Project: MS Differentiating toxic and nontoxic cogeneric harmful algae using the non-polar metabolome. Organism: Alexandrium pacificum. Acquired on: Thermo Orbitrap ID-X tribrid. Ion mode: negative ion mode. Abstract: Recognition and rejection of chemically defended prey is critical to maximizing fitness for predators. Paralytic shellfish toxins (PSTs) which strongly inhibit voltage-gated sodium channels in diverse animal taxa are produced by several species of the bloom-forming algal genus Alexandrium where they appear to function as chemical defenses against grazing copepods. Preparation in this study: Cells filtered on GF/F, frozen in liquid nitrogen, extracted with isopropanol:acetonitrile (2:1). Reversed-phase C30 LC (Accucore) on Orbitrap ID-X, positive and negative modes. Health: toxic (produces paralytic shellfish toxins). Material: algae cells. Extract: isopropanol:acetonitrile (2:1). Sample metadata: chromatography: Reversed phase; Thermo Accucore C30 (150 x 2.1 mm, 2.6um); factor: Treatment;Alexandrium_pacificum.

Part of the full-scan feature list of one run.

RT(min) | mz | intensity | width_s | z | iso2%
1.89 | 874.605 | 2.1e5 | 3 | 1 | -
1.89 | 529.376 | 2.0e5 | 23 | - | -
1.89 | 231.932 | 1.8e5 | 7 | - | -
1.89 | 513.065 | 1.7e5 | 4 | - | -
1.89 | 713.448 | 1.7e5 | 29 | - | -
1.89 | 669.367 | 1.6e5 | 12 | - | -
1.89 | 415.174 | 1.6e5 | 3 | - | -
1.89 | 585.310 | 1.3e5 | 8 | - | -
1.89 | 637.372 | 1.2e5 | 4 | - | -
1.89 | 524.337 | 1.2e5 | 3 | - | -
1.89 | 866.568 | 1.1e5 | 3 | - | -
1.89 | 655.352 | 1.1e5 | 13 | - | -
1.90 | 755.408 | 4.1e5 | 4 | 1 | -
1.90 | 413.177 | 3.6e5 | 5 | - | -
1.90 | 717.408 | 2.8e5 | 5 | 1 | -
1.90 | 501.381 | 2.2e5 | 11 | - | -
1.90 | 440.196 | 1.9e5 | 5 | - | -
1.90 | 391.001 | 1.3e5 | 31 | - | -
1.90 | 445.188 | 1.3e5 | 4 | - | -
1.90 | 697.362 | 1.2e5 | 12 | - | -
1.91 | 609.328 | 7.2e5 | 5 | 1 | -
1.91 | 491.194 | 5.6e5 | 4 | - | -
1.91 | 869.548 | 5.0e5 | 5 | 1 | -
1.91 | 823.543 | 3.7e5 | 7 | - | -
1.91 | 537.184 | 3.3e5 | 4 | - | -
1.91 | 525.254 | 2.0e5 | 7 | - | -
1.91 | 1001.387 | 1.3e5 | 3 | - | -
1.91 | 919.414 | 1.3e5 | 3 | - | -
1.93 | 337.205 | 7.8e5 | 6 | 1 | -
1.93 | 536.345 | 2.7e5 | 6 | - | -
1.93 | 583.294 | 1.6e5 | 4 | - | -
1.93 | 599.325 | 1.5e5 | 7 | - | -
1.93 | 385.332 | 1.4e5 | 10 | - | -
1.94 | 711.399 | 4.9e5 | 7 | 1 | -
1.94 | 672.185 | 2.3e5 | 6 | - | -
1.94 | 383.223 | 1.9e5 | 4 | - | -
1.94 | 824.546 | 1.6e5 | 5 | - | -
1.94 | 367.231 | 1.6e5 | 3 | - | -
1.94 | 297.222 | 1.3e5 | 3 | - | -
1.95 | 373.111 | 7.0e5 | 2 | - | -
1.95 | 897.372 | 3.8e5 | 3 | 1 | -
1.95 | 483.274 | 3.2e5 | 7 | - | -
1.95 | 611.325 | 1.5e5 | 2 | - | -
1.95 | 325.275 | 1.4e5 | 10 | - | -
1.95 | 711.377 | 1.3e5 | 3 | - | -
1.96 | 305.179 | 1.3e5 | 7 | - | -
1.96 | 437.023 | 1.2e5 | 7 | - | -
1.97 | 588.375 | 1.8e5 | 8 | - | -
1.97 | 449.328 | 1.8e5 | 15 | - | -
1.97 | 264.161 | 1.6e5 | 8 | - | -
1.97 | 461.304 | 1.1e5 | 8 | - | -
1.97 | 381.243 | 4.9e5 | 4 | 1 | -
1.97 | 559.327 | 3.2e5 | 15 | - | -
1.97 | 539.321 | 2.8e5 | 3 | - | -
1.97 | 1158.551 | 2.1e5 | 3 | - | -
1.97 | 727.464 | 1.9e5 | 14 | - | -
1.97 | 560.330 | 1.9e5 | 8 | - | -
1.97 | 393.301 | 1.7e5 | 9 | - | -
1.97 | 458.357 | 1.3e5 | 4 | - | -
1.98 | 603.355 | 2.3e5 | 6 | - | -
1.98 | 716.895 | 2.2e5 | 8 | - | -
1.98 | 328.257 | 1.5e5 | 7 | - | -
1.98 | 229.196 | 1.2e5 | 3 | - | -
1.99 | 821.436 | 7.5e5 | 7 | 1 | -
1.99 | 556.393 | 2.7e5 | 25 | - | -
1.99 | 828.567 | 1.8e5 | 3 | - | -
1.99 | 1026.740 | 1.8e5 | 3 | - | -
1.99 | 699.380 | 1.7e5 | 7 | - | -
1.99 | 648.344 | 1.5e5 | 3 | - | -
1.99 | 1565.964 | 1.4e5 | 17 | - | -
1.99 | 743.495 | 1.4e5 | 12 | - | -
1.99 | 355.019 | 1.3e5 | 50 | - | -
2.00 | 509.290 | 6.5e5 | 6 | 1 | -
2.00 | 476.302 | 5.9e5 | 4 | 1 | -
2.00 | 315.218 | 1.9e5 | 4 | - | -
2.00 | 544.290 | 1.8e5 | 4 | - | -
2.00 | 477.253 | 1.5e5 | 4 | - | -
2.00 | 417.211 | 1.4e5 | 8 | - | -
2.00 | 1091.719 | 1.2e5 | 4 | - | -
2.00 | 337.275 | 1.1e5 | 9 | - | -
2.01 | 524.337 | 6.1e5 | 4 | - | -
2.01 | 1164.722 | 3.9e5 | 5 | 1 | 41
2.01 | 716.393 | 3.4e5 | 7 | - | -
2.01 | 1513.099 | 2.5e5 | 3 | 1 | 39
2.01 | 526.334 | 2.1e5 | 6 | - | -
2.01 | 430.297 | 1.4e5 | 3 | - | -
2.02 | 602.352 | 6.5e5 | 6 | - | -
2.02 | 429.286 | 3.4e5 | 6 | - | -
2.02 | 759.501 | 2.1e5 | 3 | - | -
2.02 | 628.414 | 1.6e5 | 25 | - | -
2.02 | 515.396 | 1.4e5 | 10 | - | -
2.03 | 507.370 | 4.6e5 | 15 | - | -
2.03 | 709.384 | 3.2e5 | 6 | 1 | -
2.03 | 683.437 | 2.7e5 | 15 | 1 | -
2.03 | 421.260 | 2.1e5 | 6 | - | -
2.03 | 335.217 | 1.3e5 | 2 | - | -
2.03 | 543.428 | 1.1e5 | 8 | - | -
2.03 | 544.395 | 1.1e5 | 5 | - | -
2.04 | 594.385 | 7.0e5 | 4 | - | -
2.04 | 381.231 | 3.3e5 | 6 | - | -
